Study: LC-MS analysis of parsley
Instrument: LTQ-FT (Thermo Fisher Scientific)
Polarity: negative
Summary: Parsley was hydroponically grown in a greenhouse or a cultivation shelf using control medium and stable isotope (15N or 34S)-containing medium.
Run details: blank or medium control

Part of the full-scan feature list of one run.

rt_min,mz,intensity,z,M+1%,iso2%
99.83,527.1998,9.2e2,-,-,-
99.83,743.5254,8.6e2,-,-,-
99.83,421.2448,8.3e2,-,-,-
99.83,756.5298,8.1e2,-,-,-
99.87,761.5968,1.1e3,-,-,-
99.87,1044.9373,9.2e2,-,-,-
99.92,468.2352,9.8e2,-,-,-
99.92,801.5293,7.9e2,-,-,-
99.92,747.5079,7.9e2,-,-,-
99.96,765.5195,1.4e3,-,-,-
99.96,742.5318,7.8e2,-,-,-
100.01,733.5289,1.4e3,-,-,-
100.01,825.5220,1.2e3,-,-,-
100.01,527.0758,1.1e3,-,-,-
100.01,460.6113,9.9e2,-,-,-
100.01,779.5005,8.9e2,-,-,-
100.05,602.1706,2.4e3,-,-,-
100.05,669.5326,8.1e2,-,-,-
100.10,868.4507,1.7e3,-,-,-
100.10,449.3819,1.4e3,-,-,-
100.10,748.5318,9.7e2,-,-,-
100.10,629.5547,9.3e2,-,-,-
100.14,345.4598,2.1e3,-,-,-
100.14,368.4962,1.7e3,-,-,-
100.14,453.2630,1.5e3,-,-,-
100.14,715.5363,1.5e3,-,-,-
100.14,425.1865,1.4e3,-,-,-
100.14,1076.7730,1.4e3,-,-,-
100.14,641.5731,1.3e3,-,-,-
100.14,802.5121,1.3e3,-,-,-
100.14,748.5476,1.2e3,-,-,-
100.14,524.1930,1.2e3,-,-,-
100.14,703.5739,1.2e3,-,-,-
100.14,290.9162,1.0e3,-,-,-
100.18,611.6090,2.3e3,-,-,-
100.18,368.4893,2.2e3,-,-,-
100.18,1106.9248,2.1e3,-,-,-
100.18,826.4487,2.0e3,-,-,-
100.18,442.2833,1.8e3,-,-,-
100.18,1036.8437,1.7e3,-,-,-
100.18,1118.8803,1.7e3,-,-,-
100.18,480.9217,1.6e3,-,-,-
100.18,926.9508,1.2e3,-,-,-
100.18,645.5494,1.1e3,-,-,-
100.18,232.9248,1.1e3,-,-,-
100.18,469.2295,9.7e2,-,-,-
100.18,701.5213,8.4e2,-,-,-
100.22,368.4822,2.4e3,-,-,-
100.22,694.9567,2.0e3,-,-,-
100.22,325.1296,2.0e3,-,-,-
100.22,517.4716,1.6e3,-,-,-
100.22,659.5278,1.5e3,-,-,-
100.22,298.2467,1.4e3,-,-,-
100.22,421.2261,1.0e3,-,-,-
100.26,794.9511,2.2e3,-,-,-
100.26,425.1715,2.2e3,-,-,-
100.26,394.8027,2.1e3,-,-,-
100.26,460.6017,1.9e3,-,-,-
100.26,518.2605,1.7e3,-,-,-
100.26,960.9694,1.7e3,-,-,-
100.26,330.9799,1.5e3,-,-,-
100.26,395.4531,1.3e3,-,-,-
100.30,745.5455,2.1e3,-,-,-
100.30,765.5367,2.1e3,-,-,-
100.30,1150.7530,2.1e3,-,-,-
100.30,325.1411,1.8e3,-,-,-
100.30,750.9951,1.7e3,-,-,-
100.30,353.2151,1.5e3,-,-,-
100.35,517.3467,2.6e3,-,-,-
100.35,339.2361,2.4e3,-,-,-
100.35,448.2618,2.3e3,-,-,-
100.35,311.1685,2.0e3,-,-,-
100.35,442.2653,2.0e3,-,-,-
100.35,448.5407,1.8e3,-,-,-
100.35,522.3648,1.5e3,-,-,-
100.35,447.2422,1.2e3,-,-,-
100.39,564.7236,2.6e3,-,-,-
100.39,368.4739,2.5e3,-,-,-
100.39,520.0908,2.3e3,-,-,-
100.39,516.2332,2.2e3,-,-,-
100.39,782.4528,1.8e3,-,-,-
100.39,559.8881,1.8e3,-,-,-
100.39,747.8701,1.8e3,-,-,-
100.39,821.4015,1.8e3,-,-,-
100.39,477.2106,1.7e3,-,-,-
100.39,844.0957,1.7e3,-,-,-
100.39,458.2074,1.3e3,-,-,-
100.39,537.2318,8.7e2,-,-,-
100.43,492.1269,2.4e3,-,-,-
100.43,545.9700,2.4e3,-,-,-
100.43,453.2526,2.3e3,-,-,-
100.43,742.5327,2.0e3,-,-,-
100.43,749.4297,1.8e3,-,-,-
100.43,380.9767,1.8e3,-,-,-
100.43,325.1251,1.4e3,-,-,-
100.47,395.2390,2.6e3,-,-,-
100.47,506.3792,2.0e3,-,-,-
100.47,389.2366,1.9e3,-,-,-
100.47,782.5011,1.3e3,-,-,-
100.47,397.2359,1.3e3,-,-,-
100.51,510.1873,2.4e3,-,-,-
100.51,490.1298,2.3e3,-,-,-
100.51,498.3472,1.8e3,-,-,-
100.51,459.1999,1.8e3,-,-,-
100.51,439.1927,1.6e3,-,-,-
100.55,470.2427,2.5e3,-,-,-
100.55,427.2103,2.1e3,-,-,-
100.55,426.2436,1.6e3,-,-,-
100.55,521.0964,1.5e3,-,-,-
100.55,678.5376,1.3e3,-,-,-
100.60,591.2151,2.6e3,-,-,-
100.60,442.2663,2.5e3,-,-,-
100.60,662.5485,2.0e3,-,-,-
100.60,450.7909,1.9e3,-,-,-
100.60,285.0289,1.6e3,-,-,-
100.60,439.2192,1.6e3,-,-,-
100.60,500.1587,1.5e3,-,-,-
100.60,757.5038,1.3e3,-,-,-
100.60,475.2323,9.2e2,-,-,-
100.64,502.4817,2.4e3,-,-,-
100.64,345.4564,2.0e3,-,-,-
100.64,425.1776,1.8e3,-,-,-
100.64,394.8066,1.6e3,-,-,-
100.68,751.5581,2.6e3,-,-,-
100.68,584.3564,2.2e3,-,-,-
100.68,325.1372,2.1e3,-,-,-
100.68,515.2993,2.0e3,-,-,-
100.68,1094.9336,1.6e3,-,-,-
100.72,368.4833,2.4e3,-,-,-
100.72,325.1328,2.2e3,-,-,-
100.72,679.5006,1.8e3,-,-,-
100.72,263.2056,1.5e3,-,-,-
100.72,409.2626,1.4e3,-,-,-
100.72,251.2398,1.2e3,-,-,-
100.76,489.1930,2.0e3,-,-,-
100.76,325.1446,2.0e3,-,-,-
100.76,331.2488,1.8e3,-,-,-
100.76,414.2345,1.7e3,-,-,-
100.76,594.9636,1.7e3,-,-,-
100.76,441.2087,1.6e3,-,-,-
100.76,452.2953,1.5e3,-,-,-
100.76,394.9759,1.4e3,-,-,-
100.76,397.2008,1.3e3,-,-,-
100.80,480.1732,2.4e3,-,-,-
100.80,809.4588,2.2e3,-,-,-
100.80,734.5503,2.1e3,-,-,-
100.80,797.5462,2.0e3,-,-,-
100.80,517.2199,1.6e3,-,-,-
100.80,601.3464,1.6e3,-,-,-
100.80,533.2446,1.5e3,-,-,-
100.80,427.2290,1.5e3,-,-,-
100.84,480.8151,2.5e3,-,-,-
100.84,609.2255,2.1e3,-,-,-
100.84,467.2504,2.0e3,-,-,-
100.84,449.3816,1.8e3,-,-,-
100.84,481.8887,1.5e3,-,-,-
100.84,483.1850,1.4e3,-,-,-
100.84,532.2466,1.3e3,-,-,-
100.89,957.1321,2.3e3,-,-,-
100.89,463.2317,2.3e3,-,-,-
100.89,501.0178,1.7e3,-,-,-
100.89,460.6144,1.7e3,-,-,-
100.89,659.5291,1.4e3,-,-,-
100.89,503.2639,1.2e3,-,-,-
100.89,240.3219,1.2e3,-,-,-
100.93,453.2632,2.4e3,-,-,-
100.93,394.8127,2.2e3,-,-,-
100.93,383.2569,2.1e3,-,-,-
100.93,520.9717,1.9e3,-,-,-
100.93,405.2681,1.9e3,-,-,-
100.93,297.1530,1.6e3,-,-,-
100.93,509.2794,1.4e3,-,-,-
100.93,395.2208,1.2e3,-,-,-
100.97,368.4923,2.5e3,-,-,-
100.97,552.1881,2.4e3,-,-,-
100.97,325.1393,2.4e3,-,-,-
100.97,738.5082,2.4e3,-,-,-
100.97,1129.4235,2.4e3,-,-,-
100.97,481.3028,2.1e3,-,-,-
100.97,449.9441,2.0e3,-,-,-
100.97,425.1833,1.9e3,-,-,-
100.97,960.9673,1.8e3,-,-,-
100.97,276.3700,1.7e3,-,-,-
100.97,311.1687,1.7e3,-,-,-
100.97,477.2111,1.5e3,-,-,-
100.97,587.2574,1.3e3,-,-,-
101.01,840.1513,2.6e3,-,-,-
101.01,473.2528,2.0e3,-,-,-
101.01,516.7286,2.0e3,-,-,-
101.01,451.0728,1.8e3,-,-,-
101.01,885.6082,1.3e3,-,-,-
101.01,475.3278,1.1e3,-,-,-
101.05,994.9398,2.5e3,-,-,-
101.05,921.2315,2.3e3,-,-,-
101.05,404.2941,1.8e3,-,-,-
101.05,368.5026,1.7e3,-,-,-
101.05,743.5254,1.5e3,-,-,-
101.05,455.2600,1.3e3,-,-,-
101.05,622.9580,1.3e3,-,-,-
101.09,576.3183,2.1e3,-,-,-
101.09,368.4969,1.9e3,-,-,-
101.09,450.2262,1.6e3,-,-,-
101.09,520.2630,1.2e3,-,-,-
101.09,519.2402,1.0e3,-,-,-
101.09,453.2790,9.6e2,-,-,-
101.13,453.2628,2.2e3,-,-,-
101.13,1106.9603,2.2e3,-,-,-
101.13,425.1898,1.6e3,-,-,-
101.13,516.8516,1.4e3,-,-,-
101.13,691.5017,1.4e3,-,-,-
101.13,640.9686,1.2e3,-,-,-
101.18,502.4965,2.5e3,-,-,-
101.18,523.3319,1.9e3,-,-,-
101.18,298.2469,1.9e3,-,-,-
101.18,472.2580,1.8e3,-,-,-
101.18,271.0676,1.7e3,-,-,-
101.18,345.4693,1.6e3,-,-,-
101.18,739.5131,1.5e3,-,-,-
101.18,660.3091,1.4e3,-,-,-
101.18,693.5359,1.4e3,-,-,-
101.22,702.5616,1.6e3,-,-,-
101.22,425.1942,1.5e3,-,-,-
101.22,405.2864,1.0e3,-,-,-
101.26,584.3557,2.3e3,-,-,-
101.26,498.3471,2.2e3,-,-,-
101.26,459.1998,1.4e3,-,-,-
101.26,496.3136,1.3e3,-,-,-
101.30,509.2795,2.3e3,-,-,-
101.34,811.5243,1.9e3,-,-,-
101.34,330.9798,1.2e3,-,-,-
101.34,394.9759,1.1e3,-,-,-
101.39,532.2526,2.3e3,-,-,-
101.39,381.2411,2.3e3,-,-,-
101.39,837.4812,1.8e3,-,-,-
101.39,855.4918,1.6e3,-,-,-
101.39,1044.9374,1.4e3,-,-,-
101.39,566.3451,1.1e3,-,-,-
101.43,1149.7489,2.5e3,-,-,-
101.43,351.2307,2.4e3,-,-,-
101.43,325.1485,2.0e3,-,-,-
101.43,559.8895,1.9e3,-,-,-
101.51,508.1989,1.6e3,-,-,-
101.51,687.5442,1.6e3,-,-,-
101.51,868.4491,1.4e3,-,-,-
101.55,921.2334,2.1e3,-,-,-
101.55,826.4491,2.0e3,-,-,-
101.55,517.2799,1.0e3,-,-,-
101.60,614.1734,2.6e3,-,-,-
101.60,514.3066,1.8e3,-,-,-
101.60,702.5611,1.5e3,-,-,-
101.64,709.4729,1.5e3,-,-,-
101.68,409.2627,1.9e3,-,-,-
101.68,528.2943,1.7e3,-,-,-
101.68,779.5051,1.6e3,-,-,-
101.68,425.1703,1.5e3,-,-,-
101.68,837.6160,1.2e3,-,-,-
101.68,773.5203,1.1e3,-,-,-
101.72,960.9694,1.7e3,-,-,-
101.72,749.4302,1.5e3,-,-,-
101.72,753.5470,1.3e3,-,-,-
101.72,523.3315,1.2e3,-,-,-
101.72,1305.9577,1.2e3,-,-,-
101.76,502.4819,2.1e3,-,-,-
101.76,787.4999,1.0e3,-,-,-
101.81,506.3790,2.4e3,-,-,-
101.81,561.6374,2.3e3,-,-,-
101.81,325.1379,2.3e3,-,-,-
101.81,445.2488,2.2e3,-,-,-
101.81,1107.0456,2.1e3,-,-,-
101.81,368.4897,2.1e3,-,-,-
101.81,394.8082,2.1e3,-,-,-
101.81,577.3175,1.8e3,-,-,-
101.81,460.6127,1.8e3,-,-,-
101.81,523.2168,1.5e3,-,-,-
101.85,450.3162,1.8e3,-,-,-
101.85,765.5197,1.6e3,-,-,-
101.85,518.2217,1.1e3,-,-,-
101.85,585.3517,1.0e3,-,-,-
101.89,806.5141,2.4e3,-,-,-
101.89,514.2419,1.5e3,-,-,-
101.89,489.2068,1.1e3,-,-,-
101.93,1035.8151,2.4e3,-,-,-
101.93,662.5484,2.1e3,-,-,-
101.93,502.4762,2.0e3,-,-,-
101.93,447.2433,1.6e3,-,-,-
101.93,444.2270,1.6e3,-,-,-
101.93,413.2500,1.6e3,-,-,-
101.93,427.2106,1.5e3,-,-,-
101.93,702.5436,1.5e3,-,-,-
101.93,405.2683,1.4e3,-,-,-
101.93,519.9652,1.4e3,-,-,-
101.93,313.2385,1.4e3,-,-,-
101.93,271.2280,1.4e3,-,-,-
101.93,472.2769,1.4e3,-,-,-
101.93,743.5268,1.4e3,-,-,-
101.97,361.2596,2.5e3,-,-,-
101.97,442.2661,2.3e3,-,-,-
101.97,853.6100,2.2e3,-,-,-
101.97,351.2308,2.1e3,-,-,-
102.02,779.5175,2.4e3,-,-,-
102.02,659.5295,2.3e3,-,-,-
102.02,394.8137,1.7e3,-,-,-
102.02,545.9704,1.2e3,-,-,-
102.06,705.5169,2.0e3,-,-,-
102.06,715.5378,1.9e3,-,-,-
102.06,325.1417,1.9e3,-,-,-
102.06,425.1815,1.9e3,-,-,-
102.06,1118.8857,1.9e3,-,-,-
102.06,721.5480,1.7e3,-,-,-
102.06,826.4501,1.4e3,-,-,-
102.06,383.2415,1.3e3,-,-,-
102.06,543.3126,1.2e3,-,-,-
102.06,629.5556,1.1e3,-,-,-
102.10,523.3319,1.8e3,-,-,-
102.10,655.5525,1.4e3,-,-,-
102.10,1003.8059,1.2e3,-,-,-
102.14,591.2805,1.9e3,-,-,-
102.14,471.2596,1.5e3,-,-,-
102.14,532.2524,1.3e3,-,-,-
102.19,452.2951,1.7e3,-,-,-
102.19,251.2469,1.3e3,-,-,-
102.19,679.5004,1.1e3,-,-,-
102.19,489.1931,1.1e3,-,-,-
102.23,473.2709,2.6e3,-,-,-
102.23,517.5960,1.8e3,-,-,-
102.23,325.1455,1.7e3,-,-,-
102.23,394.8184,1.3e3,-,-,-
102.23,530.9656,1.2e3,-,-,-
102.27,442.2663,2.4e3,-,-,-
102.27,502.4951,2.4e3,-,-,-
102.27,368.5047,2.0e3,-,-,-
102.27,449.3821,1.9e3,-,-,-
102.27,1094.9341,1.8e3,-,-,-
102.27,368.4973,1.8e3,-,-,-
102.27,517.4715,1.5e3,-,-,-
102.31,482.4270,2.6e3,-,-,-
102.31,453.2635,2.5e3,-,-,-
102.31,1107.0269,2.3e3,-,-,-
102.31,456.2714,2.0e3,-,-,-
102.31,851.5172,1.6e3,-,-,-
102.31,527.0773,1.6e3,-,-,-
102.31,702.5608,1.5e3,-,-,-
102.31,520.2630,1.5e3,-,-,-
102.31,443.2343,1.3e3,-,-,-
102.31,709.4743,1.2e3,-,-,-
102.35,734.5519,2.2e3,-,-,-
102.35,368.4923,2.1e3,-,-,-
102.35,690.5898,2.0e3,-,-,-
102.35,448.5417,1.8e3,-,-,-
102.35,757.5392,1.7e3,-,-,-
102.35,520.9683,1.5e3,-,-,-
102.35,707.5166,1.4e3,-,-,-
102.39,498.3474,2.3e3,-,-,-
102.39,443.2784,1.0e3,-,-,-
102.43,825.5236,2.0e3,-,-,-
102.43,1116.7469,1.4e3,-,-,-
102.43,643.5346,1.4e3,-,-,-
102.43,680.9580,1.1e3,-,-,-
102.48,514.3041,2.0e3,-,-,-
102.48,519.2408,1.6e3,-,-,-
102.48,528.2922,1.4e3,-,-,-
102.48,716.6137,1.4e3,-,-,-
102.48,405.2864,1.3e3,-,-,-
102.48,263.2098,1.2e3,-,-,-
102.52,837.6145,2.0e3,-,-,-
102.52,368.4901,1.9e3,-,-,-
102.52,443.2334,1.7e3,-,-,-
102.52,450.7889,1.7e3,-,-,-
102.52,394.8130,1.6e3,-,-,-
102.52,523.3313,1.5e3,-,-,-
102.52,659.5481,1.5e3,-,-,-
102.52,534.1276,1.3e3,-,-,-
102.52,422.2665,1.1e3,-,-,-
102.56,601.3474,2.3e3,-,-,-
102.56,1115.7428,1.9e3,-,-,-
102.56,564.2782,1.8e3,-,-,-
102.56,297.2439,1.4e3,-,-,-
102.56,481.4588,1.4e3,-,-,-
102.56,502.4760,1.3e3,-,-,-
102.56,503.2819,1.2e3,-,-,-
102.56,449.6630,1.2e3,-,-,-
102.60,330.9798,1.4e3,-,-,-
102.60,463.2918,1.3e3,-,-,-
102.60,455.2608,1.2e3,-,-,-
102.65,702.5432,2.0e3,-,-,-
102.65,999.8680,1.5e3,-,-,-
102.65,759.6368,1.5e3,-,-,-
102.65,509.3257,1.4e3,-,-,-
102.65,715.5926,1.1e3,-,-,-
102.65,650.5223,9.8e2,-,-,-
102.69,523.2179,1.8e3,-,-,-
102.69,443.2506,1.5e3,-,-,-
102.69,957.1401,1.5e3,-,-,-
102.69,444.2278,1.5e3,-,-,-
102.69,973.8310,1.4e3,-,-,-
102.69,677.4847,1.3e3,-,-,-
102.69,290.9163,1.1e3,-,-,-
102.73,343.2674,2.4e3,-,-,-
102.73,443.2343,2.0e3,-,-,-
102.73,706.5873,1.6e3,-,-,-
